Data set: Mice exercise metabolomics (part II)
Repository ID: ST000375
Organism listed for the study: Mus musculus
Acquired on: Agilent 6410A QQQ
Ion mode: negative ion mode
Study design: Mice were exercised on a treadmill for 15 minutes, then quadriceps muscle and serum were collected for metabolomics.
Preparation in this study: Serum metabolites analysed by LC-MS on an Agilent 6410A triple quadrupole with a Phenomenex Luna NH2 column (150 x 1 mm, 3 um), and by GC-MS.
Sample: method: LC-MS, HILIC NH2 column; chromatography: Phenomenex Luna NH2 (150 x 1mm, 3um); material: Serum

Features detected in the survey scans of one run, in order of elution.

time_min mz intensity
32.14 417.080 2.0e3
32.14 205.061 1.1e3
32.14 230.999 1.1e3
32.17 347.177 1.1e3
32.19 263.048 1.1e3
32.19 181.000 1.0e3
32.20 225.091 1.3e3
32.24 253.224 1.3e3
32.25 208.943 2.0e3
32.25 281.256 1.9e3
32.25 325.027 1.3e3
32.27 230.996 1.0e3
32.29 286.110 1.1e3
32.29 192.078 1.0e3
32.30 271.093 1.7e3
32.35 274.061 1.3e3
32.37 253.027 1.9e3
32.47 186.982 1.4e3
32.47 280.992 1.0e3
32.49 232.932 3.6e3
32.49 292.899 1.4e3
32.49 269.252 1.1e3
32.49 341.119 1.0e3
32.49 291.116 1.0e3
32.50 208.941 2.0e3
32.50 199.176 1.5e3
32.50 192.911 1.2e3
32.54 281.256 2.1e3
32.54 192.078 1.1e3
32.55 134.982 1.0e3
32.57 417.082 1.5e3
32.59 174.064 1.6e3
32.59 129.061 1.1e3
32.60 209.075 2.3e3
32.60 121.035 1.3e3
32.62 277.138 1.1e3
32.64 194.912 1.6e3
32.65 185.160 1.1e3
32.67 275.114 1.7e3
32.67 155.954 1.6e3
32.67 132.943 1.4e3
32.70 199.176 1.5e3
32.74 211.074 1.4e3
32.74 225.087 1.2e3
32.75 326.037 1.2e3
32.77 409.209 1.0e3
32.79 263.050 1.0e3
32.82 286.112 1.1e3
32.84 249.032 2.8e3
32.84 277.133 1.0e3
32.89 389.195 1.1e3
32.90 171.145 3.3e3
32.90 177.048 2.6e3
32.90 271.095 1.9e3
32.90 333.168 1.2e3
32.92 194.943 2.2e3
32.92 417.078 1.5e3
32.92 275.117 1.4e3
32.92 224.171 1.0e3
32.94 225.091 1.1e3
32.95 156.959 1.3e3
32.97 174.067 1.2e3
32.97 286.108 1.1e3
32.97 253.074 1.0e3
33.00 241.224 2.1e3
33.00 269.253 1.2e3
33.04 156.957 1.4e3
33.12 194.938 1.9e3
33.12 292.898 1.0e3
33.14 274.062 1.0e3
33.17 211.075 1.2e3
33.19 285.053 2.5e3
33.19 409.208 1.0e3
33.20 155.076 1.1e3
33.20 211.070 1.1e3
33.20 744.955 1.0e3
33.25 275.115 1.5e3
33.25 186.982 1.4e3
33.32 208.943 1.8e3
33.32 274.064 1.2e3
33.34 98.958 1.2e3
33.34 130.999 1.1e3
33.37 155.953 1.7e3
33.40 176.988 1.5e3
33.40 211.069 1.3e3
33.44 210.927 1.8e3
33.45 275.115 1.7e3
33.47 255.033 1.0e3
33.49 156.955 1.4e3
33.49 269.252 1.0e3
33.50 225.092 1.1e3
33.52 134.979 1.4e3
33.54 284.274 1.4e3
33.54 286.919 1.4e3
33.57 171.144 3.0e3
33.57 210.929 1.6e3
33.57 208.941 1.6e3
33.57 293.183 1.4e3
33.62 253.223 1.4e3
33.64 177.048 2.6e3
33.65 285.055 2.3e3
33.65 271.098 1.8e3
33.65 122.974 1.2e3
33.67 249.035 2.5e3
33.67 194.944 2.3e3
33.67 225.088 1.4e3
33.67 205.061 1.1e3
33.72 269.254 1.3e3
33.72 134.979 1.2e3
33.74 156.959 1.4e3
33.74 138.948 1.1e3
33.75 211.071 1.2e3
33.75 113.067 1.1e3
33.79 292.901 1.0e3
33.79 215.097 1.0e3
33.85 194.940 2.1e3
33.85 225.091 1.0e3
33.89 174.066 1.5e3
33.99 155.953 1.5e3
34.00 173.082 1.0e3
34.04 253.225 1.4e3
34.04 121.035 1.3e3
34.04 269.253 1.1e3
34.07 249.031 2.6e3
34.07 277.133 1.1e3
34.09 285.052 2.1e3
34.09 132.942 1.6e3
34.09 293.183 1.1e3
34.10 194.943 2.4e3
34.10 271.095 2.0e3
34.10 225.089 1.3e3
34.12 317.167 1.1e3
34.14 115.082 2.2e3
34.17 208.940 1.7e3
34.17 186.982 1.5e3
34.20 175.168 1.1e3
34.22 275.114 1.8e3
34.22 174.065 1.3e3
34.22 341.116 1.1e3
34.24 176.989 1.5e3
34.24 255.033 1.1e3
34.27 275.118 1.5e3
34.27 155.075 1.0e3
34.30 241.225 1.8e3
34.30 325.029 1.1e3
34.32 210.928 1.7e3
34.32 230.996 1.1e3
34.34 253.223 1.2e3
34.35 211.074 1.3e3
34.39 194.944 2.2e3
34.39 176.987 1.6e3
34.39 269.254 1.2e3
34.44 174.961 1.8e3
34.49 271.098 1.5e3
34.50 256.242 2.4e3
34.54 199.176 1.5e3
34.54 333.166 1.0e3
34.55 269.253 1.2e3
34.57 156.954 1.4e3
34.59 98.959 1.1e3
34.60 176.991 1.5e3
34.60 199.177 1.2e3
34.69 194.941 2.1e3
34.69 253.027 1.9e3
34.70 176.987 1.6e3
34.74 174.062 1.3e3
34.74 129.058 1.1e3
34.77 275.116 1.5e3
34.77 199.173 1.1e3
34.80 325.034 1.1e3
